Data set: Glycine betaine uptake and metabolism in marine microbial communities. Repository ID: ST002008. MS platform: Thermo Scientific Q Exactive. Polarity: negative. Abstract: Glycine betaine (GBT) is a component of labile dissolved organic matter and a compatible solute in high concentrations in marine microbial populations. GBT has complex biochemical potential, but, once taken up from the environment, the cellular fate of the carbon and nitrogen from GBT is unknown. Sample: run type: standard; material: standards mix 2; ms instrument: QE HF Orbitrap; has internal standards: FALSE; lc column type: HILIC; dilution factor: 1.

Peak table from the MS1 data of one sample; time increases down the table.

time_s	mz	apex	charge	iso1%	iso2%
534	142.0864	3.0e5	-	-	-
535	111.0189	9.5e4	-	-	-
536	115.0753	4.5e5	-	-	-
536	114.5469	1.8e5	-	-	-
536	80.9156	1.1e5	-	-	-
536	169.0864	8.3e4	-	-	-
537	132.0557	8.1e5	-	-	-
537	91.0290	5.9e5	-	-	-
537	145.0510	5.3e5	-	-	-
537	121.0509	3.1e5	-	-	-
537	148.0507	2.9e5	-	-	-
537	105.0446	2.6e5	-	-	-
537	171.0667	2.5e5	-	-	-
537	150.0664	2.4e5	-	-	-
537	136.0506	2.2e5	-	-	-
537	147.0290	8.7e4	-	-	-
540	61.0359	2.6e5	-	-	-
541	258.0565	2.0e5	-	-	-
542	287.0776	3.2e5	-	-	-
542	114.9351	3.1e5	-	-	-
542	87.0076	1.6e5	-	-	-
542	138.0187	1.4e5	-	-	-
542	167.0569	1.1e5	-	-	-
543	83.0127	9.7e4	-	-	-
544	96.9686	9.4e4	-	-	-
545	99.0188	1.0e5	-	-	-
545	121.0508	1.8e5	-	-	-
545	133.0510	1.4e5	-	-	-
545	158.0814	1.1e5	-	-	-
546	117.0546	7.3e4	-	-	-
548	227.8744	2.0e5	-	-	-
548	220.0825	7.7e4	-	-	-
549	96.9589	1.5e5	-	-	-
549	162.9591	9.5e4	-	-	-
550	161.0449	1.4e5	-	-	-
551	157.0510	1.1e5	-	-	-
551	138.0187	9.9e4	-	-	-
552	65.0133	2.5e5	-	-	-
552	148.0507	1.6e5	-	-	-
552	140.9646	1.4e5	-	-	-
552	110.0348	9.6e4	-	-	-
553	163.0616	1.2e5	-	-	-
553	105.9347	1.2e5	-	-	-
554	157.0117	7.6e4	-	-	-
554	215.0922	2.1e5	-	-	-
554	84.0079	2.1e5	-	-	-
555	154.9465	1.9e5	-	-	-
555	302.0071	1.5e5	-	-	-
557	61.0269	3.0e5	-	-	-
557	114.9351	2.9e5	-	-	-
557	560.8765	1.6e5	-	-	-
557	180.9574	1.1e5	-	-	-
558	74.0235	1.4e5	-	-	-
559	60.8695	4.0e5	-	-	-
559	112.9845	1.6e5	-	-	-
559	61.0095	1.3e5	-	-	-
559	103.0275	9.4e4	-	-	-
560	105.0446	2.0e5	-	-	-
563	72.0079	1.5e5	-	-	-
564	87.0188	1.6e5	-	-	-
564	139.9597	8.0e5	-	-	-
564	61.0031	5.1e5	-	-	-
564	79.9561	1.8e5	-	-	-
564	300.0090	1.3e5	-	-	-
564	138.9519	1.2e5	-	-	-
565	82.0398	3.9e5	-	-	-
565	304.0666	3.2e5	-	-	-
565	171.0667	3.1e5	-	-	-
565	131.0353	2.7e5	-	-	-
565	123.0553	2.7e5	-	-	-
565	148.0507	2.5e5	-	-	-
565	171.9321	2.4e5	-	-	-
565	121.0508	2.3e5	-	-	-
565	186.0779	2.1e5	-	-	-
565	280.9289	2.0e5	-	-	-
565	122.0349	2.0e5	-	-	-
565	150.0664	2.0e5	-	-	-
565	111.0552	1.9e5	-	-	-
565	81.0446	1.8e5	-	-	-
565	99.0188	1.3e5	-	-	-
565	565.1767	1.3e5	-	-	-
565	302.9110	1.1e5	-	-	-
565	302.0070	8.5e4	-	-	-
566	145.0510	5.9e5	-	-	-
567	344.0590	1.7e5	-	-	-
567	138.0187	1.2e5	-	-	-
567	150.0412	9.0e4	-	-	-
568	107.0433	1.9e5	-	-	-
568	140.9577	1.7e5	-	-	-
568	456.1009	1.2e5	-	-	-
568	189.0769	1.2e5	-	-	-
568	119.0339	1.0e5	-	-	-
569	162.0665	1.4e5	-	-	-
569	256.2364	1.3e5	-	-	-
571	287.0776	3.1e5	-	-	-
571	130.0400	2.2e5	-	-	-
571	159.0666	1.8e5	-	-	-
571	213.0727	1.5e5	-	-	-
571	177.0774	1.3e5	-	-	-
572	157.0499	3.7e5	-	-	-
572	118.0400	2.2e5	-	-	-
572	133.0510	1.9e5	-	-	-
573	172.0067	1.3e5	-	-	-
573	141.0004	7.6e4	-	-	-
574	216.1238	7.3e5	-	-	-
574	260.1141	2.2e5	-	-	-
574	83.0127	2.1e5	-	-	-
574	65.0133	2.1e5	-	-	-
574	227.8733	2.0e5	-	-	-
574	201.1001	1.9e5	-	-	-
574	99.0188	1.6e5	-	-	-
574	113.0597	1.4e5	-	-	-
574	76.9902	1.0e5	-	-	-
574	96.9589	1.9e5	-	-	-
574	173.0819	1.5e5	-	-	-
575	136.0506	1.7e5	-	-	-
576	135.9441	9.6e4	-	-	-
578	302.9815	2.0e5	-	-	-
578	214.0803	1.9e5	-	-	-
578	125.8988	7.1e4	-	-	-
579	424.1463	7.2e5	-	-	-
579	407.1198	3.3e5	-	-	-
580	60.8695	6.6e5	-	-	-
580	60.9672	6.0e5	-	-	-
580	225.0377	3.5e5	-	-	-
581	61.0358	3.5e5	-	-	-
581	266.0520	3.1e5	-	-	-
581	112.9981	1.4e5	-	-	-
581	243.0361	1.2e5	-	-	-
582	123.9010	1.7e5	-	-	-
582	193.0500	8.6e4	-	-	-
583	456.1009	3.0e5	-	-	-
583	114.9351	2.9e5	-	-	-
583	271.0042	2.3e5	-	-	-
583	199.1698	1.2e5	-	-	-
584	227.0448	7.6e5	-	-	-
584	79.9561	3.0e5	-	-	-
584	328.0711	2.4e5	-	-	-
586	108.0311	1.3e5	-	-	-
587	126.0021	5.1e5	-	-	-
587	227.5466	1.5e5	-	-	-
588	61.0018	7.2e5	-	-	-
588	560.8758	1.5e5	-	-	-
588	60.9727	1.3e5	-	-	-
588	123.0553	1.1e5	-	-	-
589	189.0763	7.2e5	-	-	-
589	217.0714	2.7e5	-	-	-
589	61.0269	2.6e5	-	-	-
589	469.0553	1.3e5	-	-	-
590	129.0911	2.1e5	-	-	-
590	201.0766	1.5e5	-	-	-
590	103.0274	1.2e5	-	-	-
590	256.2362	8.6e4	-	-	-
591	96.9686	1.1e5	-	-	-
591	171.5157	3.4e5	-	-	-
591	123.9010	1.7e5	-	-	-
591	125.0057	1.0e5	-	-	-
592	366.0222	2.2e5	-	-	-
592	141.0003	1.1e5	-	-	-
593	121.0508	3.4e5	-	-	-
593	130.0400	3.2e5	-	-	-
593	159.0664	1.9e5	-	-	-
594	61.9985	1.9e5	-	-	-
595	88.0028	1.8e5	-	-	-
596	91.0290	7.0e5	-	-	-
596	145.0510	6.5e5	-	-	-
596	82.0286	5.0e5	-	-	-
596	82.0398	4.8e5	-	-	-
596	92.0242	4.5e5	-	-	-
596	148.0507	3.8e5	-	-	-
596	163.0617	3.8e5	-	-	-
596	108.0192	3.3e5	-	-	-
596	123.0553	3.3e5	-	-	-
596	150.0664	2.9e5	-	-	-
596	95.0239	2.7e5	-	-	-
596	110.0348	2.6e5	-	-	-
596	99.0189	2.4e5	-	-	-
596	114.0185	2.2e5	-	-	-
596	61.0086	1.4e5	-	-	-
597	60.8695	6.5e5	-	-	-
597	184.0613	1.6e5	-	-	-
597	284.2677	9.3e4	-	-	-
598	140.0707	2.8e5	-	-	-
598	240.0311	1.9e5	-	-	-
599	130.0686	1.9e5	-	-	-
599	288.0638	1.8e5	-	-	-
599	112.9845	1.3e5	-	-	-
599	128.0706	1.4e5	-	-	-
599	128.0344	1.0e5	-	-	-
600	61.0047	2.6e5	-	-	-
600	362.1573	2.2e5	-	-	-
601	60.9569	2.4e5	-	-	-
601	142.0629	1.5e5	-	-	-
601	315.0323	1.4e5	-	-	-
602	133.0509	2.7e5	-	-	-
602	181.0462	2.6e5	-	-	-
602	181.0588	2.5e5	-	-	-
602	147.0666	2.2e5	-	-	-
602	226.0443	1.5e5	-	-	-
603	305.1233	6.9e5	1	19	-
